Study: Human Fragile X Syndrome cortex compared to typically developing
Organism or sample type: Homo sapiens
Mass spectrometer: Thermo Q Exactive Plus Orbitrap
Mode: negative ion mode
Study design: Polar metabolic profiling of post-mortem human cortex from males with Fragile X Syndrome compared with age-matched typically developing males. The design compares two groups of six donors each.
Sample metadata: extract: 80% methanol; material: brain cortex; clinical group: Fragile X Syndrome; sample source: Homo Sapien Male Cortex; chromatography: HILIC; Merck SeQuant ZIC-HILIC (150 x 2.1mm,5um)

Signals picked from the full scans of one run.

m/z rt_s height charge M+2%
403.753 84 3.5e4 - -
463.265 84 1.7e5 1 -
489.278 84 9.5e4 1 -
475.264 84 5.2e4 - -
596.473 84 3.7e4 1 -
810.530 85 3.3e5 1 -
883.536 85 3.0e5 1 -
886.609 85 2.1e5 1 -
380.761 85 1.8e5 2 -
861.551 85 1.7e5 1 -
661.440 85 1.6e5 1 12
833.521 85 1.4e5 - -
874.610 85 1.3e5 1 -
822.542 85 1.2e5 1 -
804.533 85 1.2e5 1 -
809.518 85 1.0e5 - -
98.396 85 7.8e4 - -
807.505 85 7.8e4 - -
909.551 85 7.4e4 1 -
808.512 85 6.9e4 - -
913.583 85 6.2e4 - -
449.250 85 6.0e4 2 -
850.574 85 5.6e4 - -
92.839 85 5.5e4 - -
417.242 85 5.0e4 - -
480.406 85 5.0e4 1 -
87.394 85 4.3e4 - -
386.761 85 3.9e4 2 -
98.508 85 3.7e4 - -
89.618 85 3.4e4 - -
418.777 86 1.8e5 2 -
493.336 86 8.1e4 1 -
564.345 86 7.7e4 1 -
451.806 86 6.7e4 2 -
369.338 86 3.8e4 1 -
479.320 86 3.6e4 1 -
918.633 87 3.4e5 1 -
932.651 87 2.7e5 1 -
863.566 87 2.6e5 1 14
87.618 87 2.6e5 - -
816.577 87 2.4e5 1 -
814.561 87 2.3e5 1 -
760.515 87 2.2e5 1 27
876.625 87 2.2e5 1 -
812.546 87 2.1e5 1 -
239.059 87 1.6e5 - -
862.609 87 1.6e5 1 -
379.753 87 1.5e5 2 -
406.777 87 1.5e5 2 -
98.738 87 1.4e5 - -
384.258 87 1.3e5 1 -
404.761 87 1.1e5 2 -
87.729 87 1.1e5 - -
866.593 87 1.1e5 - -
405.769 87 1.0e5 2 -
463.767 87 8.9e4 - -
419.257 87 7.3e4 - -
383.353 87 7.1e4 1 -
98.850 87 7.0e4 - -
774.532 87 6.8e4 - -
100.515 87 6.7e4 - -
900.626 87 6.6e4 1 -
452.814 87 6.6e4 2 -
421.227 87 6.2e4 - -
87.616 87 6.1e4 - -
462.258 87 5.7e4 - -
149.009 87 5.0e4 - -
98.737 87 4.5e4 - -
911.567 87 4.4e4 - -
690.399 87 4.0e4 - -
465.304 87 3.8e4 - -
100.627 87 3.6e4 - -
800.545 87 3.2e4 - -
407.785 87 1.6e5 2 -
386.274 87 7.8e4 1 -
313.079 87 7.1e4 - -
381.338 87 6.0e4 1 -
432.792 87 4.6e4 2 -
431.784 87 3.1e4 - -
704.921 88 2.4e5 2 -
223.028 88 1.6e5 - -
921.656 88 1.4e5 - -
81.658 88 9.8e4 - -
87.328 88 9.4e4 - -
85.827 88 9.2e4 - -
860.594 88 8.5e4 - -
370.279 88 8.4e4 1 -
87.384 88 7.7e4 - -
871.477 88 6.8e4 - -
143.070 88 5.5e4 - -
755.918 88 5.4e4 - -
915.643 88 4.2e4 - -
311.296 88 4.9e4 - -
530.753 88 4.2e4 2 -
608.321 88 4.1e4 - -
603.381 88 3.8e4 - -
513.385 88 3.4e4 - -
359.246 90 1.7e5 1 -
81.714 90 1.1e5 - -
107.024 90 7.6e4 - -
857.961 90 5.6e4 - -
297.047 90 4.5e4 - -
470.757 90 4.0e4 - -
497.242 90 3.4e4 2 -
557.289 90 6.6e4 1 -
589.366 90 6.4e4 2 -
673.481 90 6.2e4 - -
341.196 90 4.4e4 - -
102.055 91 3.5e5 - -
770.925 91 3.3e5 2 -
775.953 91 3.1e5 2 -
920.651 91 2.8e5 - -
457.247 91 2.6e5 2 -
85.772 91 2.2e5 - -
87.329 91 1.9e5 - -
81.658 91 1.8e5 - -
733.906 91 1.7e5 2 -
85.827 91 1.7e5 - -
471.262 91 1.6e5 1 -
816.456 91 1.4e5 2 -
802.441 91 1.4e5 1 -
720.899 91 1.3e5 2 -
778.939 91 1.3e5 2 -
769.954 91 1.0e5 2 -
914.640 91 7.7e4 - -
489.606 91 7.1e4 3 -
85.883 91 7.1e4 - -
321.211 91 6.8e4 - -
81.770 91 6.4e4 - -
922.658 91 5.3e4 - -
742.423 91 5.2e4 - -
85.770 91 5.0e4 - -
100.739 91 4.9e4 - -
307.195 91 3.2e4 - -
482.255 91 1.7e5 2 -
644.503 91 5.2e4 - -
483.764 91 4.3e4 - -
360.238 91 3.9e4 - -
762.945 93 1.7e5 2 -
799.963 93 1.5e5 - -
87.385 93 1.4e5 - -
784.939 93 1.4e5 2 -
757.915 93 1.2e5 2 -
87.441 93 7.0e4 - -
303.200 93 3.6e4 - -
512.884 93 5.5e4 - -
372.258 93 3.5e4 - -
802.943 94 1.5e5 - -
864.485 94 1.1e5 2 -
94.498 94 9.1e4 - -
255.222 94 8.6e4 - -
470.255 94 6.9e4 - -
511.305 94 6.3e4 - -
280.265 94 4.2e4 - -
634.664 94 3.5e4 3 -
356.227 94 6.8e4 - -
255.245 94 4.3e4 - -
309.174 95 1.8e5 1 -
91.029 95 1.6e5 - -
118.040 95 1.5e5 - -
800.466 95 1.2e5 2 -
107.043 95 1.1e5 - -
267.144 95 9.2e4 - -
437.268 95 8.8e4 1 -
146.071 95 8.1e4 - -
909.645 95 7.9e4 - -
94.554 95 7.8e4 - -
877.993 95 7.2e4 - -
175.062 95 6.8e4 - -
92.941 95 6.6e4 - -
92.997 95 5.8e4 - -
458.251 95 5.0e4 - -
845.461 95 4.4e4 - -
294.651 95 3.3e4 - -
555.273 96 1.4e5 1 -
550.316 96 5.3e4 - -
566.643 96 4.2e4 3 -
337.206 96 4.1e4 - -
307.159 97 1.9e5 1 28
507.273 97 1.7e5 1 -
939.991 97 1.5e5 - -
353.200 97 1.0e5 - -
791.593 97 6.6e4 - -
224.027 97 3.1e4 - -
481.258 97 2.8e5 - -
342.265 97 2.7e5 1 -
368.281 97 1.0e5 1 -
599.281 97 9.5e4 - -
471.764 97 7.4e4 - -
340.249 97 5.5e4 - -
397.226 97 4.9e4 - -
283.281 97 4.3e4 - -
362.237 97 3.6e4 - -
335.189 97 3.3e4 - -
101.998 98 2.2e5 - -
533.290 98 1.8e5 - -
152.995 98 1.7e5 - -
532.277 98 1.2e5 - -
600.642 98 1.0e5 3 -
966.529 98 9.7e4 1 -
951.513 98 9.5e4 2 -
299.259 98 7.2e4 - -
279.164 98 4.9e4 - -
220.178 98 4.5e4 - -
279.127 98 4.2e4 - -
295.137 98 3.7e4 - -
283.147 98 3.4e4 - -
525.303 99 2.8e5 1 -
495.273 99 5.9e4 - -
299.150 99 5.7e4 - -
323.169 99 3.3e4 - -
958.518 100 2.4e5 2 -
745.700 100 2.0e5 3 -
944.504 100 1.3e5 2 -
337.133 100 9.1e4 - -
327.180 100 8.8e4 - -
311.654 100 7.4e4 2 -
75.007 100 4.9e4 - -
355.663 100 4.2e4 - -
342.248 100 3.6e4 - -
268.138 100 3.5e4 - -
344.035 100 1.5e5 - -
577.375 100 5.7e4 - -
255.032 100 5.6e4 - -
625.337 100 5.3e4 1 -
103.669 101 3.4e5 - -
103.611 101 2.8e5 - -
254.698 101 2.6e5 - -
611.986 101 2.4e5 - -
940.500 101 2.1e5 - -
102.112 101 1.7e5 - -
972.534 101 1.4e5 2 -
918.058 101 1.1e5 - -
965.525 101 9.2e4 - -
584.357 101 8.3e4 - -
221.154 101 6.9e4 - -
105.115 101 6.7e4 - -
232.876 101 6.1e4 - -
284.223 101 5.8e4 - -
645.305 101 5.0e4 - -
534.293 101 5.0e4 - -
233.127 101 5.0e4 - -
360.154 101 4.7e4 - -
251.096 101 4.2e4 - -
298.148 101 3.2e4 - -
621.999 101 1.0e5 - -
455.242 101 5.8e4 - -
546.285 101 5.2e4 - -
252.074 101 4.6e4 - -
612.655 101 4.2e4 - -
479.242 101 4.0e4 - -
311.223 101 3.4e4 - -
145.051 103 2.7e5 - -
101.942 103 2.7e5 - -
959.526 103 2.5e5 2 -
150.066 103 1.2e5 - -
92.024 103 1.2e5 - -
261.646 103 1.2e5 - -
583.326 103 1.1e5 - -
147.067 103 9.6e4 - -
570.736 103 9.4e4 2 -
122.035 103 9.1e4 - -
269.131 103 8.4e4 - -
249.149 103 7.5e4 - -
186.078 103 7.3e4 - -
243.196 103 6.8e4 - -
233.002 103 6.5e4 - -
105.059 103 6.4e4 - -
134.046 103 6.0e4 - -
355.161 103 5.7e4 - -
331.142 103 5.0e4 - -
621.665 103 2.1e5 - -
643.290 103 1.8e5 1 -
233.154 103 9.9e4 - -
630.004 103 7.5e4 3 -
663.292 103 4.5e4 - -
243.115 103 4.2e4 - -
585.341 103 3.4e4 - -
613.337 103 3.4e4 - -
585.305 104 2.4e5 - -
570.284 104 1.7e5 - -
903.464 104 1.6e5 2 -
271.228 104 1.6e5 1 -
941.001 104 1.5e5 2 -
213.185 104 1.2e5 - -
942.485 104 7.7e4 2 -
239.129 104 7.5e4 - -
244.138 104 7.0e4 - -
599.361 104 6.9e4 - -
313.239 104 6.6e4 - -
910.975 104 6.4e4 - -
255.197 104 5.0e4 - -
177.055 104 4.7e4 - -
342.135 104 4.0e4 - -
622.334 104 3.9e4 - -
234.064 104 3.9e4 - -
344.537 104 3.9e4 - -
438.271 104 3.7e4 - -
236.096 104 3.6e4 - -
500.279 104 1.1e5 1 -
544.268 104 9.2e4 - -
241.181 104 5.7e4 - -
283.192 104 5.6e4 - -
257.212 104 4.1e4 - -
584.329 104 3.9e4 - -
599.385 104 3.6e4 - -
315.254 104 3.4e4 - -
432.243 104 3.1e4 - -
523.287 106 3.5e5 - -
241.072 106 1.6e5 2 -
595.290 106 1.4e5 1 -
260.638 106 1.2e5 2 -
926.989 106 1.1e5 - -
351.218 106 9.5e4 - -
335.223 106 5.6e4 - -
154.063 106 5.4e4 - -
207.138 106 5.4e4 - -
399.679 106 4.7e4 - -
285.207 106 4.2e4 - -
421.273 106 4.1e4 - -
624.316 106 3.9e4 - -
377.200 106 3.1e4 - -
336.128 106 9.2e4 - -
464.315 106 7.3e4 - -
223.134 106 7.1e4 - -
586.309 106 6.9e4 - -
623.321 106 5.2e4 - -
614.667 106 5.1e4 - -
525.282 106 4.5e4 - -
938.499 107 1.5e5 1 -
225.149 107 8.3e4 - -
736.693 107 7.3e4 - -
613.997 107 6.4e4 3 -
96.976 107 6.0e4 - -
182.988 107 4.3e4 - -
164.115 107 4.2e4 - -
288.128 107 4.0e4 - -
249.078 107 3.7e4 - -
299.026 107 3.5e4 - -
478.294 107 2.1e5 - -
494.325 107 6.4e4 - -
557.310 107 4.9e4 - -
507.141 107 4.1e4 - -
283.155 107 4.0e4 - -
494.252 107 3.5e4 - -
377.233 107 3.4e4 - -
582.342 108 2.4e5 1 -
435.252 108 1.8e5 - -
169.123 108 1.4e5 - -
167.143 108 1.3e5 - -
256.101 108 1.2e5 - -
462.299 108 1.1e5 - -
880.462 108 1.1e5 2 -
81.337 108 1.1e5 - -
195.138 108 8.3e4 - -
167.107 108 8.1e4 - -
183.138 108 8.0e4 - -
928.470 108 7.9e4 - -
329.190 108 6.3e4 - -
270.143 108 5.7e4 - -
255.124 108 5.1e4 - -
110.999 108 5.1e4 - -
595.982 108 5.0e4 3 -
384.276 108 4.1e4 - -
355.663 108 3.8e4 - -
257.176 108 3.8e4 - -
269.176 108 3.4e4 - -
262.147 108 3.4e4 - -
580.325 108 3.1e4 - -
524.279 109 1.1e5 - -
227.165 109 6.4e4 - -
481.313 109 6.0e4 - -
583.291 109 5.6e4 - -
558.332 109 5.5e4 - -
390.232 109 4.2e4 - -
543.258 109 4.0e4 - -
287.223 109 3.3e4 - -
91.029 110 2.7e5 - -
586.638 110 2.1e5 3 -
134.035 110 1.9e5 - -
105.045 110 1.8e5 - -
131.035 110 1.7e5 - -
130.040 110 1.6e5 - -
171.067 110 1.6e5 - -
92.024 110 1.5e5 - -
118.040 110 1.5e5 - -
123.055 110 1.4e5 - -
82.040 110 1.3e5 - -
186.078 110 1.1e5 - -
136.051 110 1.1e5 - -
107.024 110 1.1e5 - -
163.062 110 1.0e5 - -
81.044 110 9.7e4 - -
124.050 110 9.4e4 - -
162.066 110 7.1e4 - -
110.035 110 6.6e4 - -
367.213 110 6.2e4 - -
108.019 110 5.6e4 - -
78.958 110 5.4e4 - -
285.134 110 3.6e4 - -
